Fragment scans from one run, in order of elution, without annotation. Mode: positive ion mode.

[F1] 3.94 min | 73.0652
m/z (Th): 73.065 64.337 50.042
Intensity: 1000 230 209

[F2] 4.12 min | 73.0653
m/z (Th): 73.065 56.050 52.491
Intensity: 1000 203 139

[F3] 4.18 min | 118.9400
m/z (Th): 91.054 72.938 90.948 56.943 118.942 57.070
Intensity: 1000 250 134 95 43 34

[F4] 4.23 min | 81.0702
m/z (Th): 81.070 79.055
Intensity: 1000 751

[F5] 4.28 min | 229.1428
m/z (Th): 113.964 130.966 131.974 211.932 229.141 95.086 207.033 212.039 105.034 72.938 55.055 94.065 99.045 141.090 191.136 113.940 130.979 57.070
Intensity: 1000 142 137 88 83 77 64 60 59 51 48 46 45 44 44 41 40 38

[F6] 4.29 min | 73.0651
m/z (Th): 73.065 55.055 56.050 57.034 60.089 60.997 56.281 60.265 50.673
Intensity: 1000 391 102 93 85 82 81 77 63

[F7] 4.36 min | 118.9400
m/z (Th): 91.055 72.938 90.948 118.943 56.943
Intensity: 1000 285 168 58 32

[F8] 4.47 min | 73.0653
m/z (Th): 73.065 55.055 57.304 60.039 57.074 71.262
Intensity: 1000 438 84 83 75 74

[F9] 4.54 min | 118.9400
m/z (Th): 91.055 72.938 90.948 56.943
Intensity: 1000 187 152 63

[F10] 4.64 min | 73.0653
m/z (Th): 73.065 55.055 56.050 66.056 50.639 62.268 69.743 51.497
Intensity: 1000 477 81 64 64 60 58 57

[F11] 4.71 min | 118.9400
m/z (Th): 91.054 72.938 90.948 56.943 118.943 100.112
Intensity: 1000 156 116 74 33 31

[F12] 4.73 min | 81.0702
m/z (Th): 81.070 79.055 67.019
Intensity: 1000 783 38

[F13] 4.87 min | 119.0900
m/z (Th): 91.055 72.938 90.948 56.943 92.058
Intensity: 1000 241 145 76 33

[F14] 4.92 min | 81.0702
m/z (Th): 81.070 79.055 69.068 54.940
Intensity: 1000 559 50 49

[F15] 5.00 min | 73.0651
m/z (Th): 73.065 55.055 60.263 54.360 56.636 59.600
Intensity: 1000 205 110 79 74 74

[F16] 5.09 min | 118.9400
m/z (Th): 91.055 72.938 90.948 102.013 118.943 56.943
Intensity: 1000 218 148 56 54 31

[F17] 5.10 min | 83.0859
m/z (Th): 55.055 53.414 50.638 71.386
Intensity: 1000 109 94 82

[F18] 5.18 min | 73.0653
m/z (Th): 73.065 55.055 56.050 51.497
Intensity: 1000 322 77 51

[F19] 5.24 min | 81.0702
m/z (Th): 81.070 79.055 53.039 65.039 56.905
Intensity: 1000 623 66 41 36

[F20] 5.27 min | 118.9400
m/z (Th): 91.055 72.938 90.948 56.943 78.997 100.113
Intensity: 1000 227 143 102 39 39

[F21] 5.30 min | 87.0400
m/z (Th): 70.066 59.050 56.965 77.047
Intensity: 1000 366 234 149

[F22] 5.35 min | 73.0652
m/z (Th): 73.065 55.055 56.050 53.127 61.433 50.637 51.842 51.500
Intensity: 1000 275 73 44 43 41 37 36

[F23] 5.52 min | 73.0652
m/z (Th): 73.065 55.055 56.050 60.262 50.636 53.018
Intensity: 1000 337 94 58 51 47

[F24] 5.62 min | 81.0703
m/z (Th): 81.070 79.055 72.918 53.039
Intensity: 1000 623 78 66

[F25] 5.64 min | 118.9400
m/z (Th): 91.055 72.938 90.948 56.943 118.943
Intensity: 1000 150 115 34 33

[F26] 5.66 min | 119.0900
m/z (Th): 91.054 72.938 90.948 56.943 102.013 78.997
Intensity: 1000 257 203 86 35 34

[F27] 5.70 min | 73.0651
m/z (Th): 73.065 55.055 64.364 56.050 68.950 50.638 61.993 51.197
Intensity: 1000 419 72 67 62 60 60 52

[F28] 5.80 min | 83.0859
m/z (Th): 55.055 71.029 71.890
Intensity: 1000 118 93

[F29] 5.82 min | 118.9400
m/z (Th): 91.054 72.938 90.948 92.058 100.112
Intensity: 1000 138 93 37 31

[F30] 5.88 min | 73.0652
m/z (Th): 73.065 55.055 68.287
Intensity: 1000 230 111

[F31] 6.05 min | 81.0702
m/z (Th): 81.070 79.055
Intensity: 1000 427

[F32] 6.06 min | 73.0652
m/z (Th): 73.065 55.055 57.034 61.925 59.834 59.340
Intensity: 1000 222 135 129 122 120

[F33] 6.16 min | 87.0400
m/z (Th): 70.066 59.050 77.087 56.965
Intensity: 1000 308 179 149

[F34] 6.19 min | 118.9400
m/z (Th): 91.054 72.937 90.948
Intensity: 1000 97 80

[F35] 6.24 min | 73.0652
m/z (Th): 73.065 55.055 66.129 65.954
Intensity: 1000 321 198 163

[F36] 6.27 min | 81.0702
m/z (Th): 81.070 79.055 65.039 53.039 66.889
Intensity: 1000 647 61 60 45

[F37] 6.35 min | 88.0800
m/z (Th): 88.076 70.066 72.045
Intensity: 1000 234 109

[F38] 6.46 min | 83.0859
m/z (Th): 55.055 83.086
Intensity: 1000 123

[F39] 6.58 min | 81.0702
m/z (Th): 81.070 79.055
Intensity: 1000 516

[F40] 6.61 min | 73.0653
m/z (Th): 73.065 55.055 56.050 64.050 59.488 63.712
Intensity: 1000 150 106 53 53 51

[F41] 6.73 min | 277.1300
m/z (Th): 157.049 115.039 129.018 133.049 114.091 105.018 158.053 139.002
Intensity: 1000 166 162 87 43 42 41 38

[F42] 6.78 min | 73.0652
m/z (Th): 73.065 55.055 53.420 53.334
Intensity: 1000 321 165 151

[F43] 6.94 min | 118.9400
m/z (Th): 91.054 72.938 90.948 78.997
Intensity: 1000 78 41 31

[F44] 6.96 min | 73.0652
m/z (Th): 73.065 60.264 54.326 57.034 50.639 52.967
Intensity: 1000 200 176 161 160 152

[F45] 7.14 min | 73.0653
m/z (Th): 73.065 56.050 58.752 66.627 57.974 51.031
Intensity: 1000 208 159 151 140 116

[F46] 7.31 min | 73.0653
m/z (Th): 73.065 55.055 53.419
Intensity: 1000 308 203

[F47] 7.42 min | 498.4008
m/z (Th): 435.333 453.344 322.247 436.336 454.347 209.166 228.159 156.084 114.091 123.864 113.935 102.140 151.040 152.117 225.014 205.883 92.050
Intensity: 1000 785 312 176 173 58 53 48 46 44 44 44 42 42 41 38 38

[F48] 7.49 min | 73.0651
m/z (Th): 73.065 66.303 50.637 59.028
Intensity: 1000 154 148 137

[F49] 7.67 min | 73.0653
m/z (Th): 73.065 55.055 56.050 60.264 57.070 65.981
Intensity: 1000 365 89 74 72 65

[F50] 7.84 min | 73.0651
m/z (Th): 73.065 55.055 56.050 67.548 60.263 51.499 57.280 55.044 65.654 62.554 50.316
Intensity: 1000 115 112 67 62 62 59 58 55 54 53

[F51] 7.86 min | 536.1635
m/z (Th): 299.060 281.051 149.045 344.979 73.047 291.684 271.093 167.055 345.972 469.240 408.293 105.136 130.000 148.815 74.949 82.107 52.059 50.988
Intensity: 1000 389 314 121 99 93 87 86 77 77 73 70 66 65 58 57 56 50

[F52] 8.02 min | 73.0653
m/z (Th): 73.065 55.055 56.050 52.702 53.886
Intensity: 1000 140 116 70 60

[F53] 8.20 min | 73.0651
m/z (Th): 73.065 50.637 68.310
Intensity: 1000 74 68

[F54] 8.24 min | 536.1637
m/z (Th): 299.060 149.045 281.052 73.047 148.816 167.055 512.880 257.821 319.393 297.357 72.918 59.050 62.994
Intensity: 1000 407 360 129 117 92 84 80 78 73 62 51 50

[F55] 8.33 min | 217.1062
m/z (Th): 155.070 173.080 217.105 69.070 111.044 111.117 83.050 101.060 89.060 199.097 83.086 55.055 129.055 174.084 95.086 156.073 109.101 67.055
Intensity: 1000 867 676 667 520 334 129 113 110 102 78 75 70 47 47 40 35 32

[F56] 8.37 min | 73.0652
m/z (Th): 73.065 56.050 55.055 67.398 60.759 65.768
Intensity: 1000 115 96 65 64 62

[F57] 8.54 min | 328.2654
m/z (Th): 75.027 98.984 93.037 117.073 304.229 286.218
Intensity: 1000 577 353 210 162 146

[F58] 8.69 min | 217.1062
m/z (Th): 155.070 173.080 217.105 125.096 97.101 69.070 107.086 111.044 111.117 55.055 83.049 83.086 135.080 153.091 101.060 79.055 67.055 89.060
Intensity: 1000 926 832 788 622 551 431 418 299 245 215 212 210 175 150 126 125 115

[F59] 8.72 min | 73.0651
m/z (Th): 73.065 56.050 52.344 53.413 50.638
Intensity: 1000 119 89 84 84

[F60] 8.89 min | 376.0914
m/z (Th): 316.070 317.073 188.033 190.049
Intensity: 1000 148 112 47

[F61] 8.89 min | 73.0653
m/z (Th): 73.065 56.050 56.243 57.758 52.149 53.034
Intensity: 1000 143 123 116 113 100

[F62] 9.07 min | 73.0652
m/z (Th): 73.065 56.050 57.034 56.913
Intensity: 1000 134 72 63

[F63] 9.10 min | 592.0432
m/z (Th): 466.045 227.128 171.101 467.046 97.101 189.111 387.237 125.096 370.279 148.811 213.111 71.035
Intensity: 1000 202 169 163 79 75 60 48 46 43 40 31

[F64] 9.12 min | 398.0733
m/z (Th): 296.294 398.073 125.096 340.421 89.873
Intensity: 1000 1000 94 91 55

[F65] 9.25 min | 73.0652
m/z (Th): 73.065 63.180 68.166 61.846 62.449 60.442
Intensity: 1000 148 119 97 96 95

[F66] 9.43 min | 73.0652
m/z (Th): 73.065 55.055 56.050 57.071 57.182 58.349 53.319
Intensity: 1000 120 108 103 90 84 81

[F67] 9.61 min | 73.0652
m/z (Th): 73.065 56.050 59.121 71.035 54.331
Intensity: 1000 125 108 92 85

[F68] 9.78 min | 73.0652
m/z (Th): 73.065 55.055 65.750 50.638 70.543 63.947 52.087 50.640
Intensity: 1000 126 124 123 118 116 109 99

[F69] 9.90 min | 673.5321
m/z (Th): 75.027 117.073 93.037 304.230 328.263 286.219
Intensity: 1000 385 275 220 96 95

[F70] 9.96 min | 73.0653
m/z (Th): 73.065 59.684 65.742 59.074
Intensity: 1000 138 125 110

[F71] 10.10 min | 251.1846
m/z (Th): 149.023 59.050 101.060 109.073
Intensity: 1000 578 106 57

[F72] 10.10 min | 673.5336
m/z (Th): 75.027 117.073 93.037 304.230 286.219 328.265
Intensity: 1000 360 239 208 131 88

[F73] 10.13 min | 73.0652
m/z (Th): 73.065 55.055 50.638 51.499 58.367
Intensity: 1000 140 135 101 99

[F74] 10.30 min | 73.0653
m/z (Th): 73.065 50.639 51.501 57.670 62.044 53.416
Intensity: 1000 196 172 169 167 151

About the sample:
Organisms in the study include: Bacteria, Fungi
Acquired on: Q Exactive Plus
Material: building material coupon swab
Setting: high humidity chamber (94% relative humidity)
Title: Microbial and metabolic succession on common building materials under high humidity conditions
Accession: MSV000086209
